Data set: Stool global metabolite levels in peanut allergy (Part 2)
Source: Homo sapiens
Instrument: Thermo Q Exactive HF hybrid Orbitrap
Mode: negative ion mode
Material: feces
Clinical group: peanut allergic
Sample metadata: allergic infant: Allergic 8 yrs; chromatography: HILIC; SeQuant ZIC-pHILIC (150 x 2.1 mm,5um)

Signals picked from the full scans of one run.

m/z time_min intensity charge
174.9853 0.08 7.5e5 -
89.0386 0.08 6.3e5 -
207.0505 0.08 2.9e5 -
91.0026 0.10 4.0e6 -
89.0385 0.10 6.2e5 -
103.0391 0.10 2.8e5 -
176.0712 0.12 3.7e6 1
130.0864 0.12 3.6e6 1
116.0707 0.12 2.9e6 1
116.9278 0.12 5.5e5 -
128.0347 0.12 4.8e5 -
125.0349 0.12 4.8e5 -
96.9688 0.12 3.9e5 -
98.0238 0.12 3.3e5 -
111.0190 0.14 2.7e6 1
88.0394 0.14 2.4e6 -
87.0442 0.14 1.7e6 -
84.0081 0.14 1.4e6 -
101.0598 0.14 1.1e6 1
102.0551 0.14 1.0e6 1
73.0284 0.14 6.5e5 -
157.1228 0.14 5.8e5 1
91.0389 0.14 5.1e5 -
114.0552 0.14 4.5e5 -
143.1071 0.14 4.3e5 1
115.0755 0.14 3.3e5 1
115.0756 0.22 2.8e5 1
106.0401 0.29 3.5e6 1
83.0241 0.29 7.7e5 1
132.0561 0.29 3.3e5 1
109.0398 0.32 9.0e5 1
107.0354 0.32 7.6e5 1
132.0560 0.32 3.8e5 1
92.0244 0.32 3.5e5 -
233.1659 0.34 1.4e6 1
106.0401 1.20 3.0e5 1
146.9651 1.82 6.5e5 -
91.0210 2.04 2.6e6 1
166.9568 2.17 3.0e5 -
144.9746 2.33 7.6e5 -
166.0537 2.33 5.7e5 -
188.9389 2.33 5.0e5 1
219.1752 2.35 1.4e6 1
100.9846 2.35 1.1e6 -
93.0335 2.35 4.2e5 -
94.9795 2.44 1.6e6 -
278.2253 2.76 2.1e6 2
425.3639 2.76 3.9e5 1
325.1845 2.79 2.7e6 1
277.2175 2.79 6.2e5 2
339.1998 2.79 4.8e5 1
283.2645 2.81 1.7e6 1
311.1689 2.84 5.6e6 1
297.1534 2.84 3.5e6 1
297.2438 2.87 9.0e6 1
281.2489 2.87 5.6e6 1
255.2331 2.87 4.1e6 1
307.1917 2.87 2.9e6 1
279.2332 2.87 1.3e6 1
309.2072 2.87 3.4e5 1
241.2174 2.89 5.2e6 1
254.1888 2.89 6.5e5 2
267.1968 2.89 6.5e5 -
295.2281 2.89 5.1e5 1
244.1756 2.89 3.1e5 2
306.5852 2.91 1.1e6 2
299.2595 2.94 1.8e7 1
227.2016 2.94 2.0e6 1
257.1761 2.94 1.4e6 1
269.2124 2.94 8.4e5 1
213.1859 2.94 6.6e5 1
230.1599 2.94 4.6e5 2
271.2280 2.94 3.9e5 1
307.5835 2.94 3.6e5 2
241.1810 2.94 3.1e5 2
199.1701 2.97 2.6e6 1
253.1811 2.97 1.7e6 2
266.1890 2.97 5.1e5 2
282.1387 2.99 5.8e5 2
311.2230 2.99 3.7e5 1
276.2020 2.99 3.5e5 2
299.2020 2.99 3.4e5 1
240.1731 3.01 1.3e6 2
479.3380 3.01 3.8e5 1
313.2386 3.01 3.4e5 1
239.1654 3.03 2.6e6 2
267.1334 3.03 1.5e6 2
345.1017 3.03 3.1e5 1
252.1733 3.06 9.5e5 2
275.1942 3.06 7.4e5 -
171.1387 3.06 4.7e5 -
387.2541 3.06 3.0e5 1
373.2749 3.06 3.0e5 1
359.1901 3.08 1.5e6 1
262.1864 3.08 1.0e6 2
226.1573 3.08 7.3e5 2
455.2077 3.08 4.6e5 1
249.1783 3.08 3.5e5 2
179.0908 3.11 5.9e6 2
157.1229 3.11 1.0e6 -
